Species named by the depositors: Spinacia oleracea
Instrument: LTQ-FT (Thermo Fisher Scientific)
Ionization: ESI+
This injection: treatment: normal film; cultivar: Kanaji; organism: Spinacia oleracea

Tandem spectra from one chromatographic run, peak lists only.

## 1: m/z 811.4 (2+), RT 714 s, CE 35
Product m/z: 736.6,680.1,737.4,1165.5,1164.5,666.5,1222.5,788.3,723.2,681.0,665.8,1066.5,1221.5,722.4,1166.6,728.0,793.2,1065.4
abundance: 1.000,0.716,0.200,0.166,0.155,0.146,0.141,0.128,0.126,0.110,0.102,0.098,0.096,0.084,0.065,0.059,0.058,0.045

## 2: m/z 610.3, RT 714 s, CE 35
Product m/z: 448.2,397.2,398.2,449.2,577.2,195.1,436.2,365.2,368.2,578.3,236.2,366.2,224.2,336.1,174.3,434.3,591.4,592.3
abundance: 1.000,0.998,0.258,0.228,0.224,0.171,0.150,0.138,0.106,0.094,0.083,0.046,0.033,0.033,0.030,0.029,0.028,0.026

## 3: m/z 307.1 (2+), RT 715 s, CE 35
Product m/z: 130.1,298.6,355.1,484.1,275.6,269.6,242.6,409.1,538.1,381.1,356.2,276.3,466.1,261.1,485.1,231.0
abundance: 1.000,0.991,0.980,0.594,0.451,0.421,0.352,0.149,0.139,0.073,0.038,0.032,0.027,0.025,0.025,0.024

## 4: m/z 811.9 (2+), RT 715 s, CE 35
Product m/z: 737.0,680.2,666.4,681.1,1165.6,722.9,788.3,1222.6,1164.7,788.9,1066.4,1166.6,793.7,728.0,723.6,1221.6,1065.4,995.3
abundance: 1.000,0.503,0.208,0.183,0.156,0.119,0.096,0.091,0.085,0.073,0.071,0.064,0.060,0.050,0.050,0.044,0.038,0.036

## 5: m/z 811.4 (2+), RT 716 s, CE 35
Product m/z: 736.6,680.1,737.4,666.5,1165.6,1164.5,722.7,788.3,680.9,727.9,665.8,1222.5,1221.4,1066.4,1065.4,789.1,723.7,1166.5
abundance: 1.000,0.589,0.371,0.287,0.258,0.193,0.190,0.183,0.181,0.147,0.117,0.097,0.097,0.092,0.087,0.075,0.060,0.058

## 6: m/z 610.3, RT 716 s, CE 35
Product m/z: 448.2,397.2,398.2,449.2,577.2,195.1,365.2,578.3,368.1,436.2,236.1,366.3,224.2,434.3,174.2,592.3,437.2,336.2
abundance: 1.000,0.889,0.296,0.251,0.227,0.176,0.137,0.135,0.123,0.105,0.091,0.045,0.042,0.037,0.034,0.028,0.026,0.026

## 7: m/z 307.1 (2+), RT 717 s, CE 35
Product m/z: 130.1,355.1,298.5,484.1,275.6,269.6,242.5,409.1,538.1,381.0,243.2,466.2,260.8,299.2,231.1,485.2,356.2,179.2
abundance: 1.000,1.000,0.941,0.571,0.513,0.440,0.247,0.181,0.157,0.075,0.057,0.051,0.045,0.042,0.027,0.025,0.024,0.023

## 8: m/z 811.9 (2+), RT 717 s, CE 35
Product m/z: 736.7,680.2,737.4,681.0,666.2,1165.5,1222.5,722.8,788.3,666.9,789.0,1164.5,723.5,794.0,1066.4,1166.5,728.1,1065.4
abundance: 1.000,0.661,0.585,0.374,0.272,0.254,0.161,0.145,0.141,0.138,0.134,0.117,0.110,0.109,0.106,0.100,0.091,0.071

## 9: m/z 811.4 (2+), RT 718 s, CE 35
Product m/z: 736.6,680.0,666.1,737.4,1164.4,722.7,1165.5,680.9,788.1,1222.4,1221.5,1065.4,1066.4,793.2,1166.5,788.9,727.6,794.1
abundance: 1.000,0.626,0.200,0.199,0.192,0.181,0.154,0.116,0.112,0.096,0.083,0.079,0.067,0.062,0.047,0.046,0.045,0.041

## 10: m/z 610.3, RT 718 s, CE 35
Product m/z: 448.2,397.2,449.3,398.2,577.3,365.3,195.1,436.2,368.1,236.2,578.4,366.3,174.2,434.1,192.3,592.2,369.2,224.2
abundance: 1.000,0.958,0.265,0.251,0.250,0.166,0.148,0.135,0.099,0.091,0.076,0.049,0.042,0.033,0.033,0.032,0.029,0.028

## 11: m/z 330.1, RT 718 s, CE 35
Product m/z: 136.1,202.2
abundance: 1.000,0.033

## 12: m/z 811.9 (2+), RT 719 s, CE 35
Product m/z: 736.8,680.2,737.6,681.0,788.5,1165.5,666.2,723.1,1222.5,1164.6,1166.4,666.9,1066.4,793.6,1221.4,1223.5,728.6,1065.3
abundance: 1.000,0.679,0.434,0.290,0.224,0.221,0.210,0.202,0.131,0.113,0.110,0.107,0.094,0.085,0.051,0.051,0.046,0.045

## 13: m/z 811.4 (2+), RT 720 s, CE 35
Product m/z: 736.7,680.1,666.4,1165.5,1164.5,722.7,737.6,681.0,788.2,1222.5,793.5,1221.5,789.0,1066.5,665.8,1065.4,723.5,727.7
abundance: 1.000,0.660,0.186,0.183,0.173,0.165,0.163,0.157,0.131,0.111,0.096,0.086,0.081,0.071,0.068,0.063,0.061,0.056

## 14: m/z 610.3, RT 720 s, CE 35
Product m/z: 397.2,448.2,577.2,449.2,398.2,195.1,365.2,436.1,368.1,236.3,578.2,366.2,174.2,224.2,591.3,434.2,336.2,592.2
abundance: 1.000,0.956,0.232,0.231,0.215,0.165,0.131,0.124,0.106,0.095,0.082,0.049,0.032,0.028,0.027,0.027,0.025,0.023

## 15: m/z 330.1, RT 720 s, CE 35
Product m/z: 136.1,202.2
abundance: 1.000,0.034

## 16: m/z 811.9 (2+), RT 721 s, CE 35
Product m/z: 736.8,680.2,737.5,681.0,666.3,1165.5,723.1,1164.5,788.3,1222.5,794.0,1066.4,789.0,1166.4,728.1,667.1,1223.5,1221.5
abundance: 1.000,0.599,0.429,0.324,0.246,0.240,0.210,0.121,0.121,0.119,0.110,0.105,0.096,0.095,0.088,0.078,0.056,0.054

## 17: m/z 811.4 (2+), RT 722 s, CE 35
Product m/z: 737.0,736.3,680.3,679.7,666.2,1164.4,1165.4,722.7,788.1,681.0,1222.5,1221.5,1065.4,793.6,728.0,1066.4,789.0,723.5
abundance: 1.000,0.632,0.497,0.471,0.351,0.250,0.247,0.237,0.207,0.184,0.134,0.130,0.110,0.105,0.100,0.087,0.062,0.057

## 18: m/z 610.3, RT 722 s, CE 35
Product m/z: 448.2,397.2,449.3,577.2,398.3,195.1,365.3,436.2,578.2,236.2,368.2,366.2,224.2,174.1,437.1,434.2,348.2,592.4
abundance: 1.000,0.965,0.288,0.242,0.241,0.166,0.151,0.128,0.106,0.102,0.087,0.057,0.041,0.033,0.031,0.026,0.022,0.022

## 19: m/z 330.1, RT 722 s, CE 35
Product m/z: 136.1,202.2
abundance: 1.000,0.035

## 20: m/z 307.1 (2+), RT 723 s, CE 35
Product m/z: 355.1,298.6,130.1,484.0,275.6,269.6,242.6,538.2,409.1,381.0,356.1,231.1,288.0,260.9,289.0,235.0,179.1,466.0
abundance: 1.000,0.979,0.937,0.558,0.525,0.368,0.318,0.163,0.116,0.073,0.035,0.033,0.029,0.028,0.028,0.026,0.024,0.020

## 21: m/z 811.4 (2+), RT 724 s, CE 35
Product m/z: 737.0,680.1,736.2,666.0,1164.4,722.6,1165.5,788.0,680.9,1222.5,1221.5,793.1,1065.4,1066.5,728.0,994.4,666.8,723.6
abundance: 1.000,0.950,0.562,0.329,0.318,0.284,0.233,0.204,0.190,0.141,0.141,0.132,0.116,0.097,0.091,0.072,0.068,0.067

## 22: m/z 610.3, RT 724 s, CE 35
Product m/z: 448.2,397.2,449.2,577.2,398.3,195.2,436.1,365.2,368.1,236.3,578.3,366.3,224.3,174.2,592.3,434.2,369.1,336.1
abundance: 1.000,0.938,0.253,0.234,0.231,0.166,0.159,0.148,0.110,0.089,0.083,0.050,0.033,0.029,0.027,0.026,0.026,0.026

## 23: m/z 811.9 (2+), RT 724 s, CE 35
Product m/z: 737.0,680.4,681.0,666.3,1165.5,788.5,722.8,679.8,736.3,1164.6,738.0,1222.5,1066.5,794.0,1166.5,723.6,1221.7,667.0
abundance: 1.000,0.454,0.250,0.218,0.197,0.181,0.159,0.121,0.109,0.104,0.095,0.091,0.081,0.079,0.077,0.063,0.061,0.060

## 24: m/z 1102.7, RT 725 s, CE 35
Product m/z: 666.2,665.2,1044.3,648.4,1084.5,486.2,647.3,485.3,892.5,504.2,487.1,608.4,607.4,860.3,537.2,391.2,893.5,514.2
abundance: 1.000,0.737,0.450,0.337,0.330,0.285,0.191,0.137,0.099,0.094,0.093,0.089,0.082,0.081,0.076,0.074,0.071,0.062

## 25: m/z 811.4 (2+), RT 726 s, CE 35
Product m/z: 736.7,680.1,666.1,737.4,1165.5,723.0,1164.5,788.5,681.0,1222.4,1065.4,793.1,1066.4,1221.4,722.3,1166.6,666.9,727.7
abundance: 1.000,0.615,0.245,0.207,0.186,0.153,0.129,0.125,0.116,0.098,0.088,0.084,0.078,0.075,0.072,0.055,0.048,0.048

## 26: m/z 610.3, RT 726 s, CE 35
Product m/z: 397.2,448.2,449.2,398.3,577.2,195.1,365.2,436.2,578.3,368.1,236.1,366.2,224.1,174.2,380.2,369.2,434.3,437.3
abundance: 1.000,0.964,0.241,0.233,0.231,0.174,0.129,0.100,0.092,0.091,0.089,0.059,0.035,0.030,0.028,0.028,0.027,0.022

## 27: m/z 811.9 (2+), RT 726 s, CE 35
Product m/z: 736.7,680.2,737.5,680.9,666.5,1165.4,788.7,723.1,1222.5,793.6,1164.4,1166.5,1066.4,1223.5,995.4,728.5,1065.4,1221.5
abundance: 1.000,0.683,0.530,0.343,0.281,0.280,0.237,0.207,0.156,0.120,0.118,0.104,0.102,0.076,0.070,0.067,0.066,0.055

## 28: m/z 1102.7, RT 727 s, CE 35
Product m/z: 666.4,665.3,1084.5,648.3,1044.5,486.2,647.2,892.4,607.6,485.3,339.3,834.5,971.4,504.0,875.3,989.5,391.3,746.4
abundance: 1.000,0.487,0.382,0.321,0.233,0.167,0.167,0.166,0.114,0.103,0.097,0.086,0.063,0.062,0.061,0.061,0.060,0.053

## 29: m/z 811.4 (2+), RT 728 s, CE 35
Product m/z: 736.6,680.4,679.7,666.0,1164.5,737.5,722.5,788.1,1165.5,1221.5,1065.4,793.2,1222.4,1066.4,723.4,994.4,1166.5,727.6
abundance: 1.000,0.510,0.326,0.206,0.199,0.191,0.168,0.151,0.137,0.105,0.096,0.089,0.078,0.060,0.058,0.052,0.043,0.043

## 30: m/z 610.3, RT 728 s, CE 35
Product m/z: 448.1,397.2,398.2,449.2,577.2,195.1,436.0,365.2,368.2,236.2,578.3,366.2,174.3,348.2,336.2,337.2,592.2,369.3
abundance: 1.000,0.972,0.247,0.240,0.224,0.186,0.134,0.127,0.116,0.103,0.092,0.054,0.035,0.029,0.027,0.027,0.027,0.025

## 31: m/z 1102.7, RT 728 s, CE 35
Product m/z: 666.3,665.2,1084.7,1044.4,648.3,486.2,647.2,892.2,485.1,607.4,1084.0,893.3,487.3,989.5,608.1,971.5,537.3,339.3
abundance: 1.000,0.708,0.329,0.307,0.273,0.247,0.159,0.129,0.118,0.088,0.081,0.067,0.063,0.063,0.048,0.047,0.046,0.046

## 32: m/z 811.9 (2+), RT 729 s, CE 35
Product m/z: 736.7,680.2,737.4,681.0,666.4,788.5,722.9,1165.5,1164.7,793.8,1222.5,1066.4,1166.5,728.4,1223.5,1065.4,1221.6,995.4
abundance: 1.000,0.681,0.535,0.369,0.297,0.273,0.235,0.219,0.151,0.129,0.127,0.110,0.096,0.082,0.069,0.069,0.052,0.052

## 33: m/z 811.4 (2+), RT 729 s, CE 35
Product m/z: 736.6,680.5,679.7,666.0,1164.4,722.6,788.0,1165.4,737.4,1065.4,1221.5,1222.5,793.2,1066.4,728.2,666.9,1166.5,994.4
abundance: 1.000,0.447,0.364,0.215,0.183,0.156,0.149,0.149,0.142,0.115,0.097,0.088,0.074,0.065,0.057,0.050,0.048,0.047

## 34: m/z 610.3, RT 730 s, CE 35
Product m/z: 448.2,397.2,577.2,449.2,398.2,195.1,365.2,436.1,368.1,236.1,578.3,366.2,174.1,592.1,192.1,437.2,369.2,434.2
abundance: 1.000,0.975,0.210,0.196,0.193,0.162,0.135,0.129,0.104,0.086,0.074,0.040,0.033,0.030,0.025,0.025,0.025,0.024

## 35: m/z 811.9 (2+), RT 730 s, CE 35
Product m/z: 736.7,680.2,737.4,1165.5,788.6,681.0,666.2,722.8,1222.5,1164.5,1066.4,667.0,723.5,1166.5,728.0,794.1,1065.4,793.4
abundance: 1.000,0.733,0.463,0.257,0.251,0.248,0.219,0.167,0.140,0.130,0.099,0.098,0.093,0.090,0.087,0.073,0.061,0.060

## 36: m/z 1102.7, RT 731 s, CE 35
Product m/z: 666.3,665.2,1084.5,648.3,1044.5,485.2,647.3,486.2,892.2,339.2,608.2,1043.8,971.5,487.2,989.4,357.1,607.3,598.2
abundance: 1.000,0.676,0.385,0.211,0.211,0.167,0.124,0.110,0.099,0.087,0.085,0.067,0.058,0.057,0.051,0.049,0.045,0.042

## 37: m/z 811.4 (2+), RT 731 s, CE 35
Product m/z: 736.6,680.1,666.1,1164.5,680.9,737.6,1165.5,788.0,722.9,1222.5,1221.5,1065.4,1066.4,722.3,794.1,667.0,793.3,789.0
abundance: 1.000,0.590,0.206,0.186,0.169,0.166,0.158,0.155,0.118,0.099,0.088,0.083,0.072,0.068,0.068,0.057,0.053,0.053

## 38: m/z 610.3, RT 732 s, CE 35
Product m/z: 448.2,397.2,449.2,398.2,577.2,195.2,365.2,436.2,368.2,578.3,236.2,366.3,174.2,224.3,592.3,348.2,434.2,369.2
abundance: 1.000,0.969,0.246,0.237,0.223,0.179,0.136,0.129,0.107,0.097,0.091,0.047,0.035,0.034,0.031,0.030,0.027,0.025

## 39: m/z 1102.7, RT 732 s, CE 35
Product m/z: 666.2,665.2,1044.3,1084.6,648.2,486.4,647.2,485.3,608.3,607.1,893.4,892.3,835.3,971.4,357.1,989.3,339.0,1074.6
abundance: 1.000,0.824,0.390,0.352,0.322,0.291,0.190,0.165,0.150,0.134,0.108,0.062,0.055,0.051,0.051,0.050,0.049,0.044

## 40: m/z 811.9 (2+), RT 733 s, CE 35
Product m/z: 736.8,680.2,737.5,680.9,1165.5,723.0,666.3,788.3,1066.4,1222.5,789.0,793.7,1164.5,667.0,1166.5,1221.6,728.5,995.3
abundance: 1.000,0.602,0.413,0.321,0.241,0.240,0.215,0.142,0.107,0.104,0.102,0.098,0.094,0.089,0.088,0.070,0.065,0.060

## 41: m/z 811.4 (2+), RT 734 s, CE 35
Product m/z: 736.6,680.1,666.1,1164.4,737.4,788.1,1165.5,723.0,681.0,1065.4,1221.5,793.1,1222.5,722.3,794.2,1066.4,728.0,1166.5
abundance: 1.000,0.685,0.256,0.196,0.169,0.162,0.151,0.130,0.118,0.108,0.094,0.082,0.081,0.078,0.059,0.058,0.046,0.044

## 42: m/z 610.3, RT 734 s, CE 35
Product m/z: 448.2,397.2,398.2,449.2,577.2,195.1,368.2,436.1,365.2,236.2,578.3,366.3,592.2,224.2,591.2,434.2,437.2,174.2
abundance: 1.000,0.899,0.250,0.238,0.215,0.171,0.113,0.107,0.102,0.091,0.073,0.048,0.034,0.032,0.030,0.029,0.028,0.028

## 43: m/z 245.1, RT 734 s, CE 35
Product m/z: 113.1,221.3,227.2,226.2
abundance: 1.000,0.049,0.028,0.023

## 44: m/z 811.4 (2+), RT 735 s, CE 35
Product m/z: 736.6,680.5,679.8,1164.4,666.1,737.4,722.6,788.1,1165.5,793.2,1221.4,1222.5,1065.4,1066.5,727.7,666.8,1166.6,794.0
abundance: 1.000,0.388,0.378,0.209,0.200,0.177,0.172,0.171,0.166,0.103,0.096,0.088,0.083,0.068,0.063,0.047,0.045,0.043

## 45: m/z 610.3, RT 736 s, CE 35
Product m/z: 448.2,397.3,398.3,449.2,577.2,195.1,436.1,365.2,368.2,236.1,578.3,366.3,224.1,174.2,592.3,434.2,348.3,192.3
abundance: 1.000,0.945,0.256,0.253,0.218,0.166,0.142,0.139,0.125,0.090,0.086,0.052,0.034,0.032,0.028,0.027,0.025,0.025

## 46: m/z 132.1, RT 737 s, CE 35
Product m/z: 86.1
abundance: 1.000

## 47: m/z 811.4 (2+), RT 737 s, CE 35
Product m/z: 736.6,680.1,737.4,1164.5,666.5,1165.4,680.9,722.6,788.2,1222.5,665.7,1221.5,1065.4,1066.5,793.2,793.9,723.5,789.1
abundance: 1.000,0.748,0.267,0.222,0.203,0.187,0.164,0.145,0.125,0.121,0.093,0.076,0.074,0.072,0.068,0.061,0.058,0.052

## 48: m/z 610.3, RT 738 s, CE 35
Product m/z: 448.2,397.2,398.2,449.2,577.2,195.1,365.2,368.3,436.1,236.1,578.3,366.2,434.2,224.1,592.2,348.2,174.1,437.2
abundance: 1.000,0.981,0.263,0.251,0.247,0.201,0.128,0.115,0.112,0.106,0.092,0.058,0.043,0.034,0.034,0.033,0.029,0.027

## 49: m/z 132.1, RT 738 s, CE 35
Product m/z: 86.2
abundance: 1.000

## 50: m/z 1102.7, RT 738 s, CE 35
Product m/z: 666.2,665.2,1084.5,648.3,1044.4,486.3,647.4,485.3,893.3,608.2,892.3,339.2,607.2,633.3,504.2,989.5,340.3,487.3
abundance: 1.000,0.656,0.297,0.270,0.246,0.211,0.206,0.107,0.086,0.083,0.079,0.062,0.060,0.060,0.056,0.044,0.042,0.035

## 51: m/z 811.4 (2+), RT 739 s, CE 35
Product m/z: 736.6,680.1,666.1,737.5,1164.5,788.2,722.8,1165.5,681.0,1221.4,1222.4,793.6,1065.4,727.7,1066.4,1166.5,995.4,789.0
abundance: 1.000,0.660,0.219,0.204,0.175,0.175,0.162,0.146,0.116,0.091,0.086,0.079,0.069,0.056,0.056,0.045,0.040,0.039

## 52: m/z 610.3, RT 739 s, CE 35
Product m/z: 397.2,448.2,398.3,449.2,577.2,195.1,365.3,368.2,436.2,236.2,578.2,366.3,437.2,174.2,224.2,434.1,592.2,336.3
abundance: 1.000,0.998,0.238,0.229,0.226,0.170,0.140,0.115,0.089,0.089,0.088,0.049,0.030,0.029,0.028,0.028,0.026,0.023

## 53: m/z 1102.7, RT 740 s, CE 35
Product m/z: 666.3,665.2,1084.5,1044.5,485.2,486.4,647.2,648.3,608.4,1043.8,607.2,339.1,834.7,892.6,340.1,876.3,893.5,971.4
abundance: 1.000,0.667,0.400,0.295,0.197,0.164,0.160,0.156,0.100,0.097,0.092,0.051,0.051,0.048,0.045,0.044,0.043,0.041

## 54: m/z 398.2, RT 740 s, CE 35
Product m/z: 132.2,251.1,366.6,365.3,354.6,261.1,388.7,348.9,272.0,227.2,159.4,265.1,331.7,362.1,381.4,285.1,234.1,195.1
abundance: 1.000,0.212,0.166,0.111,0.109,0.091,0.067,0.057,0.052,0.045,0.035,0.033,0.031,0.029,0.029,0.028,0.028,0.027

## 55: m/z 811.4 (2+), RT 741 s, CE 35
Product m/z: 736.6,680.0,1164.5,1165.5,737.4,666.5,680.9,665.8,723.0,722.3,1221.4,788.5,1065.4,787.8,1222.5,793.5,727.6,994.4
abundance: 1.000,0.636,0.189,0.151,0.141,0.137,0.122,0.122,0.120,0.104,0.103,0.101,0.091,0.086,0.083,0.070,0.068,0.051

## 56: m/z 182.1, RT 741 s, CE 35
Product m/z: 165.1,136.1
abundance: 1.000,0.257

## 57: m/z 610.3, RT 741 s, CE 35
Product m/z: 448.2,397.2,398.2,577.3,449.3,195.2,365.2,436.1,368.2,236.1,578.2,366.2,224.2,434.2,437.2,174.1,336.2,592.2
abundance: 1.000,0.943,0.241,0.219,0.203,0.163,0.132,0.121,0.097,0.086,0.062,0.051,0.034,0.033,0.030,0.028,0.027,0.024

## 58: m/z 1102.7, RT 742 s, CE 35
Product m/z: 666.3,665.2,1084.5,648.2,486.2,647.2,1044.5,485.4,1043.7,892.4,608.2,607.2,391.3,893.3,487.2,339.2,971.6,372.1
abundance: 1.000,0.748,0.341,0.254,0.213,0.186,0.152,0.117,0.090,0.086,0.086,0.077,0.075,0.069,0.068,0.062,0.043,0.040

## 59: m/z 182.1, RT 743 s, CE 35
Product m/z: 165.0,136.2
abundance: 1.000,0.250

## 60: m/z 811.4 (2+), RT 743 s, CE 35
Product m/z: 737.0,736.2,680.4,679.8,666.1,1164.4,1165.4,788.5,723.0,1221.5,793.2,727.7,1222.5,1065.4,722.4,787.8,1066.4,794.0
abundance: 1.000,0.642,0.587,0.474,0.302,0.277,0.203,0.180,0.160,0.138,0.120,0.115,0.114,0.110,0.110,0.103,0.088,0.075

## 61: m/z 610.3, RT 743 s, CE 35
Product m/z: 397.2,448.2,577.3,449.2,398.2,195.2,436.1,368.2,365.2,236.2,578.2,366.3,174.2,369.2,434.2,592.2,196.2,591.2
abundance: 1.000,0.979,0.243,0.221,0.212,0.178,0.143,0.134,0.124,0.099,0.069,0.050,0.032,0.031,0.030,0.028,0.026,0.025

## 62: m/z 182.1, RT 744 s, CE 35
Product m/z: 165.1,136.2
abundance: 1.000,0.269

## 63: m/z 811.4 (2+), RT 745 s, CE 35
Product m/z: 737.0,736.3,680.5,679.8,666.1,1164.5,722.7,788.1,1165.5,1221.5,1065.4,1222.5,793.6,1166.6,1066.5,727.6,667.0,789.0
abundance: 1.000,0.860,0.687,0.582,0.387,0.351,0.317,0.260,0.248,0.182,0.169,0.141,0.107,0.091,0.089,0.087,0.071,0.067

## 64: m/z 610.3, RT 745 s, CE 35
Product m/z: 448.2,397.2,577.2,398.3,449.2,195.1,365.2,436.1,368.3,236.3,578.2,366.3,174.1,591.2,224.2,434.2,592.3,348.2
abundance: 1.000,0.975,0.243,0.243,0.238,0.177,0.160,0.146,0.112,0.099,0.089,0.055,0.037,0.034,0.034,0.031,0.029,0.026

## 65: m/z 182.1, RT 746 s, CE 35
Product m/z: 165.0,136.1
abundance: 1.000,0.257

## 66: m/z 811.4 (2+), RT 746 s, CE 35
Product m/z: 736.6,680.1,737.5,666.1,1164.5,1165.5,788.5,680.9,722.5,1221.5,723.3,1066.4,1222.5,793.2,667.0,1065.4,727.7,794.0
abundance: 1.000,0.725,0.279,0.219,0.191,0.168,0.163,0.157,0.156,0.095,0.088,0.086,0.086,0.077,0.077,0.072,0.070,0.057

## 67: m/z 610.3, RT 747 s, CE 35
Product m/z: 397.2,448.2,398.3,449.3,577.2,195.2,365.3,436.1,368.2,236.1,578.2,366.2,174.2,224.1,434.2,592.3,336.3,369.2
abundance: 1.000,0.976,0.273,0.241,0.217,0.190,0.129,0.128,0.108,0.093,0.078,0.056,0.040,0.035,0.032,0.029,0.027,0.027

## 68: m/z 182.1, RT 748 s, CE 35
Product m/z: 165.0,136.2
abundance: 1.000,0.259

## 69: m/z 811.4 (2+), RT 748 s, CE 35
Product m/z: 736.6,680.0,666.1,722.6,788.1,1164.5,737.3,1165.5,681.0,1221.4,727.9,1065.4,1222.5,793.1,1066.4,1166.5,667.0,994.4
abundance: 1.000,0.738,0.223,0.203,0.195,0.191,0.190,0.140,0.111,0.098,0.092,0.090,0.085,0.084,0.082,0.054,0.044,0.041

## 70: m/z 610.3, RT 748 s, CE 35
Product m/z: 397.2,448.2,398.2,449.2,577.2,195.2,365.2,436.2,578.2,368.2,236.2,366.3,592.3,369.2,174.2,348.2,224.3,434.2
abundance: 1.000,0.994,0.264,0.255,0.231,0.163,0.118,0.107,0.103,0.100,0.088,0.043,0.034,0.028,0.028,0.028,0.025,0.024

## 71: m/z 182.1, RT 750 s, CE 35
Product m/z: 165.0,136.1
abundance: 1.000,0.258

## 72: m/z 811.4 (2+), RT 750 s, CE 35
Product m/z: 736.6,680.1,666.1,1164.4,722.6,737.4,788.1,1165.5,681.0,1221.5,1222.6,1065.4,1066.4,793.2,727.6,994.3,1166.4,794.0
abundance: 1.000,0.668,0.248,0.202,0.185,0.167,0.160,0.146,0.102,0.093,0.088,0.086,0.064,0.063,0.061,0.053,0.039,0.039

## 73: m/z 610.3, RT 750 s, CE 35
Product m/z: 448.2,397.2,577.3,398.2,449.2,195.1,365.2,436.1,368.2,236.2,578.2,366.3,592.2,174.2,434.2,413.2,369.2,591.2
abundance: 1.000,0.974,0.243,0.240,0.235,0.174,0.134,0.133,0.109,0.094,0.088,0.065,0.043,0.038,0.034,0.029,0.026,0.026

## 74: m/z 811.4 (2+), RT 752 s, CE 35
Product m/z: 736.5,680.5,679.7,666.1,1164.4,722.7,788.1,737.4,1165.5,1221.5,1065.4,1222.5,793.6,1066.4,727.9,1166.5,667.0,308.3
abundance: 1.000,0.495,0.306,0.260,0.221,0.196,0.166,0.153,0.147,0.119,0.088,0.083,0.076,0.062,0.061,0.052,0.050,0.040
